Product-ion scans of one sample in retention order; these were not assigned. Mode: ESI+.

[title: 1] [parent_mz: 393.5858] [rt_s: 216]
mass/charge abundance
84.046 711
84.082 504
86.094 1059
99.043 422
129.101 1185
132.102 400
136.060 9999
137.064 511
148.062 400
157.069 378
172.084 1178
178.068 407
181.096 526
187.142 666
198.099 415
214.096 622
227.105 518
232.087 370
243.087 1629
244.083 459
252.106 385
261.150 370
334.094 385
341.122 600
348.070 4096
348.113 392
359.141 555
386.152 459
END

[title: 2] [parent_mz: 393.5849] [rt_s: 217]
mass/charge abundance
86.095 1037
104.056 535
116.067 1081
119.045 469
136.060 9999
159.097 568
175.119 895
181.095 753
187.141 480
197.102 622
201.080 480
203.122 655
226.059 524
226.114 808
232.073 579
243.087 1343
254.130 469
297.102 469
323.108 622
341.128 1037
348.032 535
348.069 5805
349.062 644
359.131 1179
381.866 524
391.183 928
391.216 535
391.651 633
END

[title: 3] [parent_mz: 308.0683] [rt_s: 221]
mass/charge abundance
85.025 1722
116.072 839
120.042 4548
121.048 2252
121.062 1501
129.099 1633
144.101 927
145.058 1236
147.052 4458
148.023 1280
156.065 1016
159.055 1567
163.043 883
169.130 1170
178.030 2890
187.031 2384
188.039 2185
189.046 9999
190.055 1192
205.057 1942
207.034 883
251.087 1192
252.103 927
276.924 883
290.055 4238
291.060 3642
293.792 927
308.068 7529
END

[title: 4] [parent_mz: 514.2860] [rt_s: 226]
mass/charge abundance
84.078 279
86.096 1155
127.083 304
129.102 659
156.077 446
157.095 1789
171.080 238
185.090 2251
195.116 284
217.117 4506
218.119 1378
280.170 279
298.175 796
326.169 309
457.766 274
479.270 598
491.206 289
496.277 324
511.220 279
511.296 801
511.517 593
511.784 790
512.023 573
512.299 517
512.541 410
512.716 314
512.767 629
514.288 9999
END

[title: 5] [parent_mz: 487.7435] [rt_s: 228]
mass/charge abundance
84.080 1499
110.073 1144
112.111 2561
129.105 2588
133.056 2315
137.060 1063
137.076 1090
143.116 1526
155.082 1444
156.072 1471
180.112 1280
209.092 1499
211.182 2644
226.121 1471
230.156 1063
239.180 2561
244.130 2289
274.100 1144
315.138 1144
360.146 1226
437.221 1199
437.409 1063
458.544 1090
478.451 1063
481.488 1526
485.232 2807
485.276 3352
487.749 9999
END

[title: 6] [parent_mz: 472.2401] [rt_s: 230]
mass/charge abundance
110.070 1267
116.069 1424
129.100 3325
136.073 1345
148.058 5068
157.059 1531
169.134 2639
173.051 1187
186.081 1108
186.123 1504
247.127 1610
326.669 1214
344.177 3615
345.184 1319
346.122 1108
349.175 2558
349.684 1610
379.666 1161
391.448 1161
398.714 1372
459.733 1187
469.564 1293
469.836 1161
470.032 1267
470.182 1662
470.297 2798
470.688 1979
472.240 9999
END

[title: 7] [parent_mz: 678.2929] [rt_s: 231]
mass/charge abundance
129.100 900
147.089 7240
148.093 1174
169.070 724
184.076 842
201.128 783
213.119 939
268.099 1272
284.121 920
359.097 2680
389.163 959
456.721 1545
512.269 724
517.580 724
549.258 724
572.191 763
575.829 803
596.941 743
597.505 743
612.237 743
674.737 920
674.857 920
675.206 743
675.300 1096
675.341 783
676.287 763
676.360 1330
678.297 9999
END

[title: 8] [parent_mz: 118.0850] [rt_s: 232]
mass/charge abundance
98.969 601
118.085 9999
END

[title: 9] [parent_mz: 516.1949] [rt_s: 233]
mass/charge abundance
86.096 1288
110.070 1413
129.099 4748
130.049 1338
132.082 1338
136.078 1086
141.098 1187
148.057 1338
169.132 1212
175.121 2070
198.130 1540
201.120 1262
213.126 1237
226.116 1111
249.109 2146
267.133 1212
375.117 1363
391.143 1187
396.755 1187
512.772 2020
513.225 3789
513.267 2854
513.553 2450
513.684 1161
513.785 1288
514.223 1363
514.291 2500
516.193 9999
END

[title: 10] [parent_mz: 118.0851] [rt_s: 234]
mass/charge abundance
115.522 788
118.084 9999
END

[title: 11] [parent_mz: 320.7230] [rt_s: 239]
mass/charge abundance
86.095 1156
101.103 250
120.079 369
129.103 798
130.076 293
143.117 9999
144.121 461
147.113 662
157.097 342
166.082 396
171.112 5629
172.116 716
181.131 363
185.163 266
209.128 255
211.150 271
213.158 570
220.071 255
226.151 347
244.164 5434
244.257 255
245.059 282
245.167 1112
284.194 423
285.197 434
285.705 412
319.173 472
320.723 1394
END

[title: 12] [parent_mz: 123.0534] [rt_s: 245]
mass/charge abundance
78.031 353
99.947 323
105.070 307
113.964 1014
123.055 9999
END

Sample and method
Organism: Mus musculus
MS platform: maXis
Study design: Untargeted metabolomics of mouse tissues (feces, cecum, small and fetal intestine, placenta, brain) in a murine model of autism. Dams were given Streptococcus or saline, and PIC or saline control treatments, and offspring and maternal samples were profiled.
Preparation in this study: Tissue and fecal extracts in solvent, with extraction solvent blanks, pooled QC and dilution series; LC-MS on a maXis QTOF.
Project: CalTech murine model autism study
Tags: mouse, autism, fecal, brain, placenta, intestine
